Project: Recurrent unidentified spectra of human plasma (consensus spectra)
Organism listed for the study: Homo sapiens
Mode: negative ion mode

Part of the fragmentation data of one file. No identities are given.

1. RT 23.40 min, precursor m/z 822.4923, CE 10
Ion m/z & Abundance \\
822.4911 & 17 \\
530.3244 & 9 \\
278.1477 & 8 \\
277.1442 & 100 \\

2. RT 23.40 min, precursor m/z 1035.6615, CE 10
Ion m/z & Abundance \\
541.3330 & 12 \\
540.3294 & 100 \\
480.3086 & 16 \\

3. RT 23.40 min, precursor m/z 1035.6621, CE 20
Ion m/z & Abundance \\
540.3302 & 12 \\
481.3126 & 12 \\
480.3091 & 100 \\
255.2331 & 12 \\

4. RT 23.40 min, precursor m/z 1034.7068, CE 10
Ion m/z & Abundance \\
540.3303 & 3 \\
278.1479 & 7 \\
277.1444 & 100 \\

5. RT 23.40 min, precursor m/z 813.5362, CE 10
Ion m/z & Abundance \\
813.5338 & 9 \\
112.9850 & 100 \\

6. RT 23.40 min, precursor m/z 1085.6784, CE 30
Ion m/z & Abundance \\
531.3286 & 3 \\
530.3252 & 28 \\
481.3127 & 4 \\
480.3096 & 42 \\
306.2523 & 7 \\
305.2489 & 100 \\
256.2367 & 5 \\
255.2333 & 79 \\
242.0802 & 5 \\
224.0699 & 16 \\

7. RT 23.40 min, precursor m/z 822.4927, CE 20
Ion m/z & Abundance \\
530.3251 & 4 \\
278.1481 & 9 \\
277.1445 & 100 \\

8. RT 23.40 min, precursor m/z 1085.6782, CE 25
Ion m/z & Abundance \\
531.3286 & 8 \\
530.3252 & 76 \\
481.3129 & 10 \\
480.3097 & 100 \\
306.2525 & 4 \\
305.2492 & 60 \\
255.2336 & 44 \\
224.0702 & 6 \\

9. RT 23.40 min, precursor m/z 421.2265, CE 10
Ion m/z & Abundance \\
421.2264 & 100 \\
80.9648 & 1 \\

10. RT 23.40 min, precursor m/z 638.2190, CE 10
Ion m/z & Abundance \\
638.2178 & 100 \\
491.2331 & 3 \\
490.2019 & 2 \\
360.2257 & 1 \\
359.2221 & 4 \\
278.1475 & 3 \\
277.1444 & 16 \\

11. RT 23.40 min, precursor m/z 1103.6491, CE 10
Ion m/z & Abundance \\
608.3168 & 21 \\
540.3299 & 8 \\
112.9853 & 100 \\

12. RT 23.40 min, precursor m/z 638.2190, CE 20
Ion m/z & Abundance \\
638.2180 & 51 \\
490.2024 & 23 \\
343.2164 & 8 \\
278.1480 & 10 \\
277.1446 & 100 \\
249.9576 & 9 \\
247.9418 & 4 \\
233.1547 & 3 \\
231.9469 & 5 \\
212.0511 & 3 \\
205.9677 & 3 \\
203.9521 & 3 \\
134.0374 & 4 \\

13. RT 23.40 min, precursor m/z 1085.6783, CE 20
Ion m/z & Abundance \\
590.3460 & 7 \\
540.3308 & 12 \\
531.3283 & 9 \\
530.3252 & 84 \\
481.3133 & 9 \\
480.3098 & 100 \\
305.2492 & 9 \\
255.2336 & 6 \\

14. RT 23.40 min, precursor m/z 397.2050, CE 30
Ion m/z & Abundance \\
397.2047 & 100 \\
96.9600 & 25 \\

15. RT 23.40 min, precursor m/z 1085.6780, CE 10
Ion m/z & Abundance \\
591.3487 & 11 \\
590.3455 & 82 \\
541.3336 & 12 \\
540.3301 & 100 \\
530.3246 & 15 \\
480.3089 & 15 \\

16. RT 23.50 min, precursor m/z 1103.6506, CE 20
Ion m/z & Abundance \\
480.3095 & 9 \\
112.9860 & 100 \\

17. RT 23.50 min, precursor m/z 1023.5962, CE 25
Ion m/z & Abundance \\
529.2667 & 8 \\
528.2636 & 100 \\
527.2966 & 3 \\
448.3069 & 24 \\
330.2523 & 7 \\
329.2489 & 8 \\
323.2229 & 3 \\

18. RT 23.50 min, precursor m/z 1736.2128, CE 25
Ion m/z & Abundance \\
686.5314 & 20 \\
685.5279 & 97 \\
481.3125 & 12 \\
480.3090 & 100 \\
256.2360 & 4 \\
255.2328 & 45 \\

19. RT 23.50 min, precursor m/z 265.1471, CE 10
Ion m/z & Abundance \\
265.2162 & 16 \\
265.1797 & 5 \\
265.1463 & 100 \\
264.1323 & 1 \\
264.0985 & 1 \\

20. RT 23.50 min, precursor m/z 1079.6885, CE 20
Ion m/z & Abundance \\
585.3592 & 3 \\
584.3562 & 25 \\
481.3119 & 6 \\
480.3086 & 40 \\
89.0236 & 100 \\

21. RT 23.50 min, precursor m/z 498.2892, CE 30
Ion m/z & Abundance \\
498.2888 & 100 \\
238.0774 & 1 \\

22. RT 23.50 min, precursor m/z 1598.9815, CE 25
Ion m/z & Abundance \\
481.3123 & 4 \\
480.3092 & 33 \\
255.2328 & 11 \\
112.9854 & 100 \\

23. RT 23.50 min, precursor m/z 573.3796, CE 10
Ion m/z & Abundance \\
295.2273 & 7 \\
278.1474 & 13 \\
277.1441 & 100 \\

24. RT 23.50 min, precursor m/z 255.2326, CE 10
Ion m/z & Abundance \\
255.2325 & 100 \\

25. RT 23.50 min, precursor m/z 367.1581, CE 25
Ion m/z & Abundance \\
367.1581 & 100 \\
96.9604 & 23 \\

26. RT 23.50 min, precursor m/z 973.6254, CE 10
Ion m/z & Abundance \\
973.6247 & 6 \\
479.2970 & 13 \\
478.2933 & 100 \\
452.2779 & 20 \\

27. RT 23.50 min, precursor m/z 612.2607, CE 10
Ion m/z & Abundance \\
612.2599 & 25 \\
117.9283 & 5 \\
116.9282 & 100 \\

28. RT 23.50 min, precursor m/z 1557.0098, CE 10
Ion m/z & Abundance \\
567.3490 & 8 \\
566.3456 & 56 \\
541.3334 & 13 \\
540.3299 & 100 \\
506.3245 & 7 \\
480.3090 & 12 \\

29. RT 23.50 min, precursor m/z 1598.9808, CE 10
Ion m/z & Abundance \\
609.3200 & 5 \\
608.3171 & 40 \\
540.3301 & 14 \\
112.9854 & 100 \\

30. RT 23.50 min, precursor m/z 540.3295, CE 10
Ion m/z & Abundance \\
482.3143 & 27 \\
481.3115 & 100 \\
480.3083 & 11 \\

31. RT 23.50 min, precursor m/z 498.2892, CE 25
Ion m/z & Abundance \\
498.2888 & 100 \\
238.0774 & 1 \\

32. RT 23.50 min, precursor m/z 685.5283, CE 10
Ion m/z & Abundance \\
685.5277 & 100 \\
112.9846 & 1 \\

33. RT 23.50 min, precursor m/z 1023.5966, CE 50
Ion m/z & Abundance \\
449.3106 & 7 \\
448.3073 & 98 \\
404.3175 & 12 \\
402.3017 & 6 \\
96.9611 & 38 \\
74.0256 & 100 \\

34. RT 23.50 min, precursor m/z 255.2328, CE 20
Ion m/z & Abundance \\
255.2327 & 100 \\

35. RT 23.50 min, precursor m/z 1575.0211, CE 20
Ion m/z & Abundance \\
585.3606 & 6 \\
584.3563 & 39 \\
481.3125 & 7 \\
480.3091 & 62 \\
89.0243 & 100 \\

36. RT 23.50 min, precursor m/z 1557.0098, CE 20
Ion m/z & Abundance \\
566.3456 & 8 \\
541.3337 & 4 \\
540.3300 & 17 \\
507.3282 & 11 \\
506.3246 & 48 \\
481.3124 & 20 \\
480.3089 & 100 \\
281.2485 & 9 \\
255.2328 & 5 \\

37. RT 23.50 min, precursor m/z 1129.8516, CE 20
Ion m/z & Abundance \\
686.5313 & 19 \\
685.5279 & 100 \\
430.3039 & 6 \\
429.3005 & 45 \\
112.9855 & 9 \\

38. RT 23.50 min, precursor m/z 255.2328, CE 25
Ion m/z & Abundance \\
255.2327 & 100 \\

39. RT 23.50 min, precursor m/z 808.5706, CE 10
Ion m/z & Abundance \\
808.5703 & 16 \\
480.3094 & 17 \\
314.2421 & 10 \\
313.2387 & 100 \\
312.2266 & 4 \\
311.2234 & 5 \\

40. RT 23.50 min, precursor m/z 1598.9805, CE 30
Ion m/z & Abundance \\
481.3123 & 6 \\
480.3091 & 27 \\
256.2363 & 5 \\
255.2328 & 37 \\
112.9854 & 100 \\

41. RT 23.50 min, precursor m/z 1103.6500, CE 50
Ion m/z & Abundance \\
256.2380 & 4 \\
255.2346 & 100 \\
224.0710 & 9 \\
168.0446 & 3 \\
152.9971 & 3 \\
112.9875 & 76 \\
78.9612 & 11 \\
68.9979 & 10 \\

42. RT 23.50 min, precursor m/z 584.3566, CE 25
Ion m/z & Abundance \\
480.3089 & 10 \\
255.2329 & 14 \\
89.0245 & 100 \\

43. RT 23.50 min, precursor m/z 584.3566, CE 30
Ion m/z & Abundance \\
480.3090 & 3 \\
255.2329 & 22 \\
89.0245 & 100 \\

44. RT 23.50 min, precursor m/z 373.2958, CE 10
Ion m/z & Abundance \\
373.2954 & 100 \\
373.2005 & 2 \\
373.1664 & 1 \\
372.8723 & 2 \\
372.8235 & 2 \\
372.2816 & 1 \\

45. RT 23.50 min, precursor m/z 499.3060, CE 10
Ion m/z & Abundance \\
499.3052 & 100 \\
453.2813 & 1 \\
452.2774 & 1 \\

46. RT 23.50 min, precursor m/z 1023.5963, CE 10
Ion m/z & Abundance \\
1023.5954 & 17 \\
529.2651 & 3 \\
528.3010 & 17 \\
528.2621 & 52 \\
527.2964 & 100 \\
526.2933 & 85 \\
502.2930 & 5 \\
478.2931 & 29 \\
235.9253 & 4 \\
112.9848 & 4 \\

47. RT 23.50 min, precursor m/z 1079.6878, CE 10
Ion m/z & Abundance \\
585.3592 & 17 \\
584.3555 & 100 \\

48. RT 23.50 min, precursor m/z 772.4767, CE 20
Ion m/z & Abundance \\
480.3094 & 5 \\
278.1481 & 10 \\
277.1446 & 100 \\

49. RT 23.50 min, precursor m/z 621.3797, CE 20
Ion m/z & Abundance \\
344.2305 & 6 \\
343.2274 & 41 \\
325.2169 & 8 \\
299.2378 & 8 \\
285.1856 & 6 \\
281.2271 & 7 \\
278.1476 & 10 \\
277.1442 & 100 \\
241.1957 & 4 \\
126.9047 & 7 \\

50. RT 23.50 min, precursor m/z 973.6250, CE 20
Ion m/z & Abundance \\
530.3250 & 4 \\
479.3367 & 4 \\
479.2970 & 14 \\
478.2933 & 100 \\
453.2817 & 5 \\
452.2778 & 37 \\
282.2516 & 5 \\
281.2484 & 60 \\
255.2329 & 8 \\

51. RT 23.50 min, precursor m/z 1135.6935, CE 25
Ion m/z & Abundance \\
531.3285 & 15 \\
530.3250 & 100 \\
306.2525 & 5 \\
305.2491 & 65 \\
224.0702 & 5 \\
